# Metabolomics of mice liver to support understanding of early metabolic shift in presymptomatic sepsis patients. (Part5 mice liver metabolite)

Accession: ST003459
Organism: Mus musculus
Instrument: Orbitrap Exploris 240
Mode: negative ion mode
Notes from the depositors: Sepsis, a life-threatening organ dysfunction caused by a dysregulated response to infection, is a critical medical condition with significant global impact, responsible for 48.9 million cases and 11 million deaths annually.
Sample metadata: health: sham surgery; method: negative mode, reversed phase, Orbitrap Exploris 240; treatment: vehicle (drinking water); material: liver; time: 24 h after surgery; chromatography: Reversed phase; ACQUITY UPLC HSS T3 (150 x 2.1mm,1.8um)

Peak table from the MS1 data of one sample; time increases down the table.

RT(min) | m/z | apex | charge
0.11 | 195.811 | 6.2e4 | -
0.11 | 159.897 | 5.6e4 | -
0.12 | 221.842 | 1.1e5 | -
0.12 | 203.886 | 1.1e5 | -
0.12 | 257.819 | 3.9e4 | -
0.13 | 213.915 | 1.9e5 | -
0.13 | 152.979 | 1.8e5 | -
0.15 | 201.889 | 1.9e5 | -
0.15 | 161.850 | 1.4e5 | -
0.15 | 197.808 | 6.9e4 | -
0.15 | 234.924 | 6.6e4 | -
0.15 | 171.879 | 3.5e4 | -
0.16 | 209.834 | 1.3e5 | -
0.16 | 169.925 | 1.0e5 | -
0.16 | 213.873 | 7.0e4 | -
0.16 | 199.805 | 3.8e4 | -
0.16 | 255.822 | 3.7e4 | -
0.16 | 150.877 | 3.6e4 | -
0.17 | 189.870 | 9.8e4 | -
0.17 | 123.878 | 7.8e4 | -
0.17 | 342.832 | 3.4e4 | -
0.17 | 157.863 | 3.3e4 | -
0.18 | 163.847 | 1.6e5 | -
0.18 | 187.874 | 1.4e5 | -
0.18 | 129.867 | 1.2e5 | -
0.18 | 219.863 | 1.2e5 | -
0.18 | 238.875 | 7.7e4 | -
0.18 | 143.884 | 7.1e4 | -
0.18 | 242.887 | 5.6e4 | -
0.18 | 228.846 | 4.3e4 | -
0.18 | 240.872 | 3.5e4 | -
0.18 | 344.829 | 3.4e4 | -
0.18 | 328.894 | 3.3e4 | -
0.20 | 123.902 | 1.5e5 | -
0.20 | 148.879 | 7.0e4 | -
0.20 | 226.900 | 6.0e4 | -
0.20 | 125.899 | 5.2e4 | -
0.20 | 219.952 | 5.2e4 | -
0.21 | 143.935 | 1.5e5 | -
0.21 | 91.912 | 8.9e4 | -
0.21 | 184.957 | 7.5e4 | -
0.21 | 509.797 | 5.2e4 | -
0.22 | 133.907 | 1.0e5 | -
0.23 | 654.720 | 7.0e4 | -
0.23 | 500.784 | 4.7e4 | -
0.23 | 117.936 | 4.7e4 | -
0.24 | 274.859 | 8.9e4 | -
0.24 | 150.983 | 8.4e4 | -
0.24 | 466.817 | 5.8e4 | -
0.24 | 237.930 | 4.4e4 | -
0.24 | 525.808 | 3.9e4 | -
0.25 | 239.903 | 2.1e5 | -
0.25 | 100.905 | 1.5e5 | -
0.25 | 453.786 | 9.1e4 | -
0.25 | 159.887 | 8.3e4 | -
0.25 | 148.919 | 7.0e4 | -
0.25 | 100.953 | 5.5e4 | -
0.25 | 123.911 | 4.8e4 | -
0.25 | 334.880 | 4.6e4 | -
0.25 | 108.936 | 4.1e4 | -
0.25 | 305.870 | 3.5e4 | -
0.26 | 144.943 | 1.6e5 | -
0.26 | 494.790 | 1.5e5 | 1
0.26 | 102.934 | 1.4e5 | -
0.26 | 121.913 | 8.9e4 | -
0.26 | 92.920 | 8.2e4 | -
0.26 | 330.887 | 7.5e4 | -
0.26 | 163.929 | 6.2e4 | -
0.26 | 316.870 | 4.7e4 | -
0.26 | 104.929 | 4.5e4 | -
0.26 | 292.869 | 3.6e4 | -
0.28 | 465.787 | 2.2e5 | 1
0.28 | 349.868 | 1.1e5 | -
0.28 | 482.790 | 1.1e5 | 1
0.28 | 362.875 | 1.0e5 | 1
0.28 | 188.933 | 9.0e4 | -
0.28 | 138.907 | 8.4e4 | -
0.28 | 145.941 | 8.1e4 | -
0.28 | 232.931 | 7.7e4 | -
0.28 | 498.785 | 7.7e4 | -
0.28 | 262.858 | 6.4e4 | -
0.28 | 147.939 | 5.2e4 | -
0.28 | 203.906 | 5.2e4 | -
0.28 | 172.937 | 4.9e4 | -
0.28 | 321.872 | 4.8e4 | -
0.28 | 209.927 | 4.7e4 | -
0.28 | 447.815 | 4.3e4 | -
0.28 | 476.818 | 4.0e4 | -
0.28 | 185.947 | 3.8e4 | -
0.28 | 420.790 | 3.8e4 | -
0.28 | 658.717 | 3.8e4 | -
0.28 | 492.794 | 3.8e4 | -
0.28 | 343.870 | 3.5e4 | -
0.29 | 554.720 | 1.2e5 | 1
0.29 | 182.897 | 1.2e5 | -
0.29 | 611.717 | 9.5e4 | 1
0.29 | 334.864 | 8.9e4 | -
0.29 | 408.789 | 7.7e4 | -
0.29 | 335.862 | 7.5e4 | -
0.29 | 207.919 | 6.8e4 | -
